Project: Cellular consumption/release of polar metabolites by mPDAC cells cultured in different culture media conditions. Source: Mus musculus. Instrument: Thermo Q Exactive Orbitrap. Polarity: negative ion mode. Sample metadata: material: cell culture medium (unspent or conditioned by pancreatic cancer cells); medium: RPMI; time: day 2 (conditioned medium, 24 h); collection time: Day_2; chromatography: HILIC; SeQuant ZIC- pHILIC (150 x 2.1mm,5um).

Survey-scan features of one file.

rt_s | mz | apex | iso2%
689 | 434.867 | 5.2e4 | -
689 | 335.005 | 2.8e4 | -
689 | 116.026 | 2.4e4 | -
689 | 516.025 | 2.3e4 | -
689 | 469.207 | 2.0e4 | -
690 | 137.023 | 1.9e5 | -
690 | 320.970 | 1.5e5 | -
690 | 412.860 | 7.8e4 | -
690 | 133.010 | 5.6e4 | -
690 | 454.842 | 4.4e4 | -
690 | 71.014 | 4.2e4 | -
690 | 574.801 | 3.1e4 | -
690 | 137.016 | 2.8e4 | -
690 | 143.109 | 2.6e4 | -
690 | 256.238 | 2.6e4 | -
690 | 121.030 | 2.6e4 | -
690 | 353.892 | 2.4e4 | -
690 | 554.827 | 2.3e4 | -
690 | 390.962 | 2.2e4 | -
691 | 394.849 | 2.2e5 | -
691 | 236.904 | 1.7e5 | -
691 | 137.036 | 8.0e4 | -
691 | 325.079 | 5.1e4 | -
691 | 430.871 | 4.6e4 | -
691 | 398.948 | 4.3e4 | -
691 | 159.512 | 3.3e4 | -
691 | 454.816 | 3.2e4 | -
691 | 319.974 | 3.2e4 | -
691 | 238.912 | 3.1e4 | -
691 | 396.995 | 2.7e4 | -
691 | 265.044 | 2.1e4 | -
692 | 296.871 | 5.1e4 | -
692 | 316.957 | 4.1e4 | -
692 | 394.036 | 3.3e4 | -
692 | 272.949 | 3.3e4 | -
692 | 280.912 | 2.5e4 | -
692 | 273.925 | 2.0e4 | -
693 | 96.978 | 1.1e5 | -
693 | 316.879 | 4.2e4 | -
693 | 317.985 | 3.7e4 | -
693 | 472.827 | 3.7e4 | -
693 | 108.030 | 2.7e4 | -
693 | 208.206 | 2.1e4 | -
695 | 256.912 | 7.4e4 | -
695 | 296.059 | 7.0e4 | -
695 | 285.021 | 4.5e4 | -
695 | 488.849 | 4.2e4 | -
695 | 358.890 | 4.1e4 | -
695 | 299.017 | 3.0e4 | -
695 | 163.026 | 2.8e4 | -
695 | 456.849 | 2.6e4 | -
695 | 156.937 | 2.4e4 | -
695 | 107.935 | 2.1e4 | -
695 | 434.817 | 2.0e4 | -
695 | 335.029 | 1.9e4 | -
695 | 159.572 | 1.9e4 | -
696 | 350.904 | 2.2e5 | -
696 | 410.871 | 1.8e5 | -
696 | 318.981 | 1.3e5 | -
696 | 255.915 | 9.9e4 | -
696 | 355.013 | 9.0e4 | -
696 | 315.882 | 8.1e4 | -
696 | 256.919 | 4.6e4 | -
696 | 283.032 | 3.8e4 | -
696 | 428.881 | 3.4e4 | -
696 | 124.002 | 2.4e4 | -
696 | 139.977 | 1.9e4 | -
697 | 392.860 | 1.4e5 | -
697 | 274.874 | 5.8e4 | -
697 | 361.010 | 5.7e4 | -
697 | 470.838 | 4.7e4 | -
697 | 368.915 | 4.6e4 | -
697 | 396.959 | 4.6e4 | -
697 | 310.995 | 4.5e4 | -
697 | 362.999 | 3.0e4 | -
697 | 174.939 | 2.9e4 | -
697 | 198.994 | 2.3e4 | -
697 | 294.907 | 2.3e4 | -
697 | 133.993 | 2.0e4 | -
698 | 374.850 | 1.1e5 | -
698 | 412.028 | 3.5e4 | -
698 | 629.094 | 2.7e4 | -
698 | 651.076 | 2.4e4 | -
698 | 178.895 | 1.9e4 | -
699 | 433.138 | 7.5e4 | -
699 | 455.119 | 4.1e4 | -
699 | 388.973 | 2.7e4 | -
699 | 638.057 | 2.7e4 | -
699 | 352.852 | 2.4e4 | -
699 | 143.072 | 1.9e4 | -
701 | 553.096 | 3.3e4 | -
701 | 276.897 | 2.2e4 | -
701 | 220.902 | 2.2e4 | -
701 | 176.897 | 2.1e4 | -
701 | 113.036 | 2.1e4 | -
702 | 390.872 | 1.2e5 | -
702 | 580.103 | 9.3e4 | -
702 | 115.004 | 7.6e4 | -
702 | 245.127 | 6.1e4 | -
702 | 487.859 | 2.6e4 | -
703 | 334.102 | 6.3e4 | -
703 | 173.106 | 5.4e4 | -
703 | 294.882 | 5.3e4 | -
703 | 240.007 | 3.4e4 | -
703 | 94.990 | 2.5e4 | -
703 | 575.080 | 2.2e4 | -
703 | 553.764 | 2.1e4 | -
704 | 468.849 | 2.9e4 | -
704 | 255.094 | 2.7e4 | -
704 | 865.161 | 2.1e4 | -
704 | 272.941 | 2.0e4 | -
704 | 477.102 | 1.9e4 | -
705 | 152.987 | 2.2e5 | -
705 | 96.978 | 1.5e5 | -
705 | 241.003 | 1.3e5 | -
705 | 350.912 | 9.7e4 | -
705 | 314.968 | 4.9e4 | -
705 | 176.953 | 3.8e4 | -
705 | 372.861 | 3.2e4 | -
705 | 531.115 | 3.2e4 | -
705 | 582.849 | 3.1e4 | -
705 | 166.027 | 2.6e4 | -
705 | 357.142 | 2.5e4 | -
705 | 358.872 | 1.9e4 | -
707 | 175.948 | 1.2e5 | -
707 | 195.073 | 5.9e4 | -
707 | 96.974 | 3.1e4 | -
707 | 391.871 | 2.9e4 | -
707 | 137.988 | 2.2e4 | -
708 | 176.945 | 7.5e4 | -
708 | 486.860 | 6.7e4 | -
708 | 356.901 | 6.0e4 | -
708 | 327.073 | 3.8e4 | -
708 | 434.879 | 3.8e4 | -
708 | 505.870 | 3.6e4 | -
708 | 189.053 | 2.5e4 | -
708 | 444.904 | 2.0e4 | -
708 | 186.986 | 2.0e4 | -
709 | 313.893 | 9.4e4 | -
709 | 428.890 | 8.9e4 | -
709 | 236.990 | 5.5e4 | -
709 | 423.982 | 3.1e4 | -
709 | 307.119 | 2.8e4 | -
709 | 662.399 | 2.2e4 | -
710 | 427.892 | 1.1e5 | -
710 | 235.915 | 7.2e4 | -
710 | 157.125 | 2.8e4 | -
710 | 316.889 | 2.3e4 | -
710 | 140.073 | 2.2e4 | -
710 | 297.155 | 2.0e4 | -
710 | 235.993 | 2.0e4 | -
710 | 135.046 | 2.0e4 | -
711 | 504.870 | 1.3e5 | -
711 | 272.934 | 4.7e4 | -
711 | 167.999 | 4.1e4 | -
711 | 236.931 | 2.6e4 | -
711 | 78.958 | 2.5e4 | -
711 | 606.228 | 2.1e4 | -
713 | 178.052 | 2.2e5 | -
713 | 76.971 | 1.6e5 | -
713 | 396.074 | 8.9e4 | -
713 | 329.142 | 8.2e4 | -
713 | 236.912 | 5.3e4 | -
713 | 474.051 | 4.6e4 | -
713 | 152.003 | 3.4e4 | -
713 | 410.880 | 3.0e4 | -
713 | 262.965 | 2.9e4 | -
713 | 147.041 | 2.6e4 | -
713 | 506.867 | 2.5e4 | -
713 | 265.150 | 2.4e4 | -
713 | 314.123 | 2.4e4 | -
713 | 512.856 | 2.4e4 | -
714 | 132.031 | 2.0e5 | -
714 | 254.923 | 1.7e5 | -
714 | 265.975 | 1.0e5 | -
714 | 298.096 | 8.7e4 | -
714 | 136.042 | 5.3e4 | -
714 | 271.936 | 5.2e4 | -
714 | 314.890 | 4.7e4 | -
714 | 436.041 | 2.4e4 | -
714 | 229.954 | 2.3e4 | -
714 | 195.994 | 1.9e4 | -
715 | 180.054 | 1.2e5 | -
715 | 424.019 | 3.0e4 | -
715 | 127.949 | 2.0e4 | -
715 | 335.027 | 1.9e4 | -
715 | 378.883 | 1.9e4 | -
715 | 74.994 | 1.9e4 | -
716 | 425.084 | 1.9e5 | -
716 | 184.987 | 1.4e5 | -
716 | 265.045 | 4.7e4 | -
716 | 311.171 | 4.1e4 | -
716 | 343.953 | 4.0e4 | -
716 | 138.020 | 2.6e4 | -
716 | 312.939 | 2.5e4 | -
717 | 156.983 | 1.1e5 | -
717 | 234.961 | 3.4e4 | -
719 | 167.014 | 3.1e4 | -
719 | 369.950 | 2.6e4 | -
719 | 386.147 | 2.3e4 | -
